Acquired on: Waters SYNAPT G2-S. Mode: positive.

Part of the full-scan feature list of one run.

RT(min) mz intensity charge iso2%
12.74 190.109 2.8e2 - -
12.74 283.226 2.8e2 - -
12.74 224.029 2.6e2 - -
12.74 349.183 2.4e2 - -
12.74 180.103 2.4e2 - -
12.74 262.179 2.1e2 - -
12.74 319.225 2.0e2 - -
12.74 166.134 1.8e2 - -
12.80 834.753 1.8e3 - -
12.80 815.700 1.6e3 - -
12.80 782.724 1.6e3 1 22
12.80 846.754 1.4e3 1 25
12.80 261.110 1.4e3 - -
12.80 773.660 1.2e3 - -
12.80 171.100 8.8e2 - -
12.80 317.138 6.8e2 - -
12.80 599.503 5.6e2 - -
12.80 414.268 5.4e2 - -
12.80 185.116 5.3e2 - -
12.80 603.533 5.2e2 - -
12.80 245.138 4.8e2 - -
12.80 573.484 3.8e2 - -
12.80 794.720 3.8e2 - -
12.80 841.696 3.6e2 - -
12.80 610.192 3.5e2 - -
12.80 359.203 3.3e2 - -
12.80 251.129 3.1e2 - -
12.80 625.520 3.0e2 - -
12.80 810.760 2.2e2 - -
12.80 192.114 2.1e2 - -
12.80 152.107 2.1e2 - -
12.80 202.134 2.0e2 - -
12.80 200.862 1.9e2 - -
12.86 199.181 9.8e2 - -
12.86 309.205 5.3e2 - -
12.86 250.178 4.6e2 - -
12.86 768.706 4.3e2 - -
12.86 191.130 4.0e2 - -
12.86 703.549 3.8e2 - -
12.86 537.486 3.7e2 - -
12.86 790.689 3.1e2 - -
12.86 120.081 2.8e2 - -
12.86 299.110 2.7e2 - -
12.86 175.123 2.7e2 - -
12.86 549.488 2.4e2 - -
12.86 578.521 2.3e2 - -
12.86 351.180 2.0e2 - -
12.93 213.111 1.3e3 - -
12.93 215.089 8.5e2 - -
12.93 137.108 7.8e2 - -
12.93 285.131 4.9e2 - -
12.93 355.287 4.5e2 - -
12.93 149.083 4.2e2 - -
12.93 165.103 3.6e2 - -
12.93 182.190 3.6e2 - -
12.93 675.517 3.6e2 - -
12.93 727.505 2.3e2 - -
12.93 469.327 2.3e2 - -
12.99 758.220 1.3e3 1 44
12.99 192.139 3.0e2 - -
12.99 188.119 2.6e2 - -
12.99 203.130 2.5e2 - -
12.99 153.103 2.4e2 - -
13.07 279.093 1.5e3 - -
13.07 782.711 8.4e2 - -
13.07 239.089 6.9e2 - -
13.07 366.139 6.2e2 - -
13.07 289.154 6.1e2 - -
13.07 827.701 4.6e2 - -
13.07 702.646 3.4e2 - -
13.07 327.251 3.3e2 - -
13.07 166.109 3.0e2 - -
13.07 156.082 2.8e2 - -
13.07 207.126 2.6e2 - -
13.07 124.076 2.1e2 - -
13.07 299.149 2.0e2 - -
13.07 759.605 1.8e2 - -
13.13 799.678 1.3e3 1 -
13.13 311.256 1.1e3 - -
13.13 165.114 1.0e3 - -
13.13 301.142 9.6e2 - -
13.13 247.167 8.5e2 - -
13.13 774.664 7.4e2 - -
13.13 273.131 4.3e2 - -
13.13 153.114 3.1e2 - -
13.13 277.179 3.0e2 - -
13.13 178.159 3.0e2 - -
13.21 144.983 1.9e3 - -
13.21 315.178 9.3e2 - -
13.21 146.981 6.5e2 - -
13.21 329.192 4.8e2 - -
13.21 176.120 3.5e2 - -
13.21 755.688 3.4e2 - -
13.21 329.208 2.3e2 - -
13.26 243.942 1.7e3 - -
13.26 184.889 1.6e3 - -
13.26 107.967 1.6e3 - -
13.26 105.954 1.2e3 - -
13.26 148.088 1.0e3 - -
13.26 110.072 9.5e2 - -
13.26 194.119 9.0e2 - -
13.26 189.114 6.9e2 - -
13.26 178.123 6.1e2 - -
13.26 177.114 4.8e2 - -
13.26 175.955 4.4e2 - -
13.26 136.088 4.0e2 - -
13.32 231.123 1.3e3 - -
13.32 121.040 1.1e3 - -
13.32 842.671 8.2e2 - -
13.32 290.074 5.9e2 - -
13.46 122.964 1.5e3 - -
13.46 133.064 7.5e2 - -
13.46 197.918 4.6e2 - -
13.54 108.962 1.5e3 - -
13.60 230.890 1.5e3 - -
13.60 792.871 1.1e3 - -
13.60 129.016 4.5e2 - -
13.60 181.986 3.1e2 - -
13.60 220.111 2.6e2 - -
13.68 141.959 2.1e3 - -
13.68 102.014 1.6e3 - -
13.68 239.957 4.8e2 - -
13.68 104.009 3.3e2 - -
13.68 244.916 2.7e2 - -
13.68 115.979 2.6e2 - -
13.68 246.862 2.5e2 - -
13.68 154.990 2.4e2 - -
13.73 179.991 9.4e2 - -
13.73 135.993 7.4e2 - -
13.73 114.963 5.5e2 - -
13.79 111.969 8.8e2 - -
13.79 219.899 6.2e2 - -
13.79 192.929 5.6e2 - -
13.79 160.965 5.3e2 - -
13.79 112.979 4.9e2 - -
13.79 127.980 4.1e2 - -
13.79 311.839 3.3e2 - -
13.79 101.987 3.2e2 - -
13.79 185.927 3.0e2 - -
13.79 238.934 2.4e2 - -
13.79 176.934 2.2e2 - -
13.87 142.967 1.4e3 - -
13.87 201.888 1.0e3 - -
13.87 262.858 7.0e2 - -
13.87 192.933 6.5e2 - -
13.87 191.932 5.6e2 - -
13.87 321.886 5.1e2 - -
13.87 282.906 2.5e2 - -
13.87 252.903 2.3e2 - -
13.87 215.921 1.9e2 - -
13.92 172.977 1.2e3 - -
13.92 217.107 4.8e2 - -
13.92 219.895 4.2e2 - -
13.92 168.926 4.1e2 - -
13.92 196.411 3.7e2 - -
13.92 313.880 3.3e2 - -
13.92 386.833 2.8e2 - -
13.92 234.941 2.8e2 - -
13.92 280.872 2.8e2 - -
13.92 216.932 2.7e2 - -
13.92 192.912 2.5e2 - -
13.92 177.966 2.5e2 - -
13.92 293.891 2.3e2 - -
13.92 223.958 1.9e2 - -
14.00 234.864 8.5e2 - -
14.00 276.884 6.8e2 - -
14.00 251.904 6.3e2 - -
14.00 287.102 4.7e2 - -
14.00 210.940 4.0e2 - -
14.00 361.818 3.9e2 - -
14.00 110.961 3.5e2 - -
14.00 210.933 2.9e2 - -
14.00 347.855 2.9e2 - -
14.00 162.938 2.6e2 - -
14.00 263.871 2.6e2 - -
14.00 425.835 2.4e2 - -
14.00 202.894 2.0e2 - -
14.00 337.861 2.0e2 - -
14.00 226.955 1.7e2 - -
14.06 193.917 6.7e2 - -
14.06 275.888 6.5e2 - -
14.06 411.756 5.0e2 - -
14.06 255.877 4.7e2 - -
14.06 210.929 3.8e2 - -
14.06 193.948 3.4e2 - -
14.06 325.866 3.2e2 - -
14.06 248.901 2.4e2 - -
14.06 129.983 1.8e2 - -
14.06 460.803 1.6e2 - -
14.14 192.922 6.5e2 - -
14.14 367.828 5.6e2 - -
14.14 295.835 3.8e2 - -
14.14 392.814 3.6e2 - -
14.14 334.822 2.6e2 - -
14.14 130.978 2.4e2 - -
14.14 185.893 1.9e2 - -
14.14 289.860 1.8e2 - -
14.14 289.921 1.4e2 - -
14.19 322.890 3.9e2 - -
14.19 187.128 3.2e2 - -
14.19 207.944 2.6e2 - -
14.19 386.840 1.8e2 - -
14.25 124.977 2.2e2 - -
14.33 197.909 6.1e2 - -
14.33 290.858 4.4e2 - -
14.33 252.898 3.3e2 - -
14.33 179.938 2.3e2 - -
14.33 267.371 2.2e2 - -
14.39 247.892 8.1e2 - -
14.39 339.834 4.4e2 - -
14.39 335.864 3.2e2 - -
14.39 308.866 2.6e2 - -
14.39 228.883 2.0e2 - -
14.46 193.951 3.6e2 - -
14.46 164.925 2.4e2 - -
14.46 289.910 1.5e2 - -
14.46 272.888 1.4e2 - -
14.52 425.784 2.2e2 - -
